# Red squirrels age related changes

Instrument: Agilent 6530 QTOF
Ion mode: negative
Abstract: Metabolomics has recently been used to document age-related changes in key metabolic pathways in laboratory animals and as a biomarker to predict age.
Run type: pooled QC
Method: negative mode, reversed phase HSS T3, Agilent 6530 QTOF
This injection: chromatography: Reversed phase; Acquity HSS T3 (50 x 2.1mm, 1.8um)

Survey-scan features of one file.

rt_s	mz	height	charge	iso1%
776	345.155	4.0e3	1	23
777	157.086	2.4e3	-	-
777	523.219	1.6e3	1	31
777	130.949	1.5e3	-	-
779	201.113	3.2e3	-	-
780	173.118	4.3e3	1	10
780	273.171	1.7e3	1	22
780	385.170	2.8e3	1	24
784	207.930	1.4e3	-	-
784	242.945	1.9e3	-	-
785	423.202	2.0e3	1	24
785	413.174	1.6e3	-	-
786	214.108	1.9e3	-	-
787	441.160	1.7e3	-	-
787	579.243	1.5e3	1	33
788	331.150	1.5e3	-	-
789	161.047	1.3e3	-	-
790	445.208	2.2e3	-	-
790	223.094	1.6e3	-	-
790	453.176	1.4e3	1	25
791	209.094	4.1e3	-	-
791	313.120	1.4e3	-	-
791	530.278	1.3e3	1	31
792	537.234	7.4e3	1	30
792	387.186	1.3e3	-	-
793	415.180	1.4e3	1	31
796	217.061	2.0e3	-	-
797	200.129	5.9e3	-	-
797	227.090	4.0e3	1	14
799	207.051	1.4e3	-	-
800	190.928	2.0e3	-	-
800	213.113	1.7e3	-	-
801	248.961	1.3e3	-	-
803	509.238	1.3e3	1	43
803	511.255	1.8e3	1	36
805	134.868	1.9e3	-	-
807	130.952	1.6e3	-	-
808	190.935	1.7e3	-	-
808	385.170	1.3e3	1	27
810	203.128	2.2e3	-	-
